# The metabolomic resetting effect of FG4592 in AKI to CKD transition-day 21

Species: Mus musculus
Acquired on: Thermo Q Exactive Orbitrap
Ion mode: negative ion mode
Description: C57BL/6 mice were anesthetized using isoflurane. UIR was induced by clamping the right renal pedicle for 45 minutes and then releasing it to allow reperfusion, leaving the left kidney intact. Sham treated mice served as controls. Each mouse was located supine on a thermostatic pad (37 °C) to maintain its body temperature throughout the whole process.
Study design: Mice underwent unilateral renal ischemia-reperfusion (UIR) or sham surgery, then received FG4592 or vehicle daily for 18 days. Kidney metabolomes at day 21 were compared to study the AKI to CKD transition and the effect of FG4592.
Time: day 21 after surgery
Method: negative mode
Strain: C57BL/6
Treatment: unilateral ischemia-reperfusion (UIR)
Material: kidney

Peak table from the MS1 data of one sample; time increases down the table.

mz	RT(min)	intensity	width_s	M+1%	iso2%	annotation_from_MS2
116.070	1.80	7.3e6	6	5	-
247.130	1.80	3.2e6	6	-	-
239.115	1.80	3.1e6	5	-	-
187.108	1.80	2.6e6	6	9	-
184.061	1.80	2.5e6	5	-	-	C8H10NO4-
249.091	1.80	7.2e5	6	7	-
132.011	1.83	2.4e6	6	13	4
165.039	1.88	2.7e6	31	6	2
128.034	1.91	3.1e6	270	-	-	C5H6NO3-
134.893	1.95	8.3e5	5	-	-
201.135	1.96	2.0e6	7	8	-	C8H17N4O2-
242.997	2.00	6.4e5	3	11	6
194.905	2.01	1.2e6	9	-	-
181.036	2.04	1.4e6	4	-	-
278.125	2.06	3.7e6	4	-	-	C11H20NO7-
117.054	2.06	1.0e6	6	-	-
190.017	2.06	9.6e5	4	-	-
171.065	2.06	7.3e5	4	-	-
191.019	2.06	6.1e5	7	-	-
135.030	2.08	7.6e7	5	6	-
111.018	2.08	2.7e7	5	5	-
218.103	2.08	2.1e7	5	-	-
180.066	2.08	1.4e7	5	-	-
148.043	2.08	1.4e7	5	7	4	C5H10NO2S-
152.028	2.08	4.9e6	5	10	-
306.120	2.08	4.6e6	4	-	-
144.065	2.08	3.9e6	5	12	-
188.092	2.08	2.3e6	4	-	-
238.021	2.08	1.2e6	5	-	-
217.108	2.08	1.1e6	4	7	-
136.027	2.08	1.0e6	5	-	-
116.927	2.08	9.5e5	8	-	-
187.097	2.08	8.6e5	5	14	-
246.016	2.08	7.3e5	5	-	-
380.063	2.08	6.2e5	4	-	-
243.062	2.11	7.3e6	6	10	1	Pseudouridine, C9H12N2O6 [M-H]-
289.068	2.11	1.7e6	6	-	-
279.039	2.13	4.0e6	6	10	31
306.058	2.13	1.1e6	6	-	-
369.099	2.13	6.7e5	7	13	-
130.086	2.16	1.5e7	7	7	-	C6H12NO2-
134.893	2.18	1.2e6	14	-	-
176.038	2.19	1.4e6	8	-	-	C6H10NO3S-
165.039	2.20	1.3e6	3	-	-
165.039	2.28	1.5e6	22	-	-
194.905	2.29	3.9e6	58	-	-
103.039	2.43	1.8e6	8	-	-	C4H7O3-
116.070	2.44	6.6e5	11	-	-
272.884	2.44	6.5e5	53	-	-
134.893	2.51	8.9e5	4	-	-
151.025	2.51	6.2e5	2	-	-
103.039	2.56	1.8e6	4	-	-	C4H7O3-
103.039	2.60	1.9e6	4	-	-
130.086	2.60	1.4e6	13	-	-
103.039	2.66	1.8e6	2	-	-
103.039	2.68	1.8e6	2	-	-
103.039	2.72	1.8e6	3	-	-
134.893	2.74	8.4e5	5	-	-
134.893	2.81	8.0e5	4	-	-
103.039	2.83	1.9e6	2	-	-
134.893	2.83	8.1e5	4	-	-
130.086	2.88	1.3e6	5	-	-
151.025	2.88	8.3e5	4	-	-
134.893	2.97	9.5e5	8	-	-
180.066	3.02	5.1e6	4	-	-
165.039	3.02	1.3e6	27	-	-	C5H9O6-
151.025	3.06	1.7e7	4	3	-
144.065	3.07	6.4e5	7	8	-
151.025	3.09	2.6e7	1	6	1
250.951	3.10	7.9e5	7	-	-
103.039	3.11	2.0e6	17	-	-	C4H7O3-
130.086	3.14	5.6e6	6	0	-
218.103	3.14	3.4e6	4	10	1
135.030	3.14	2.1e7	4	6	-
292.141	3.14	6.2e5	14	-	-
234.956	3.15	6.0e5	3	-	-
134.893	3.18	8.6e5	2	-	-
103.039	3.18	1.8e6	6	-	-
103.039	3.31	1.7e6	3	-	-	C4H7O3-
272.884	3.31	6.6e5	24	-	-
134.893	3.34	7.8e5	5	-	-
195.905	3.34	6.6e5	105	-	-
134.893	3.37	7.2e5	5	-	-
134.893	3.47	7.4e5	5	-	-
134.893	3.56	7.6e5	2	-	-
289.068	3.60	9.2e5	4	11	-
279.039	3.61	3.8e6	4	10	32
243.062	3.61	3.4e6	4	10	1
116.927	3.61	1.3e6	103	-	-
306.058	3.61	1.3e6	5	10	3
134.893	3.62	8.4e5	6	-	-
267.074	3.63	8.3e5	18	-	-
103.039	3.76	1.8e6	4	-	-
134.893	3.86	6.5e5	5	-	-
134.893	3.91	6.3e5	2	-	-
272.884	3.93	6.6e5	68	-	-
103.039	3.95	1.8e6	1	-	-
134.893	3.95	6.3e5	2	-	-
134.893	4.00	6.0e5	3	-	-
103.039	4.03	1.8e6	5	-	-	C4H7O3-
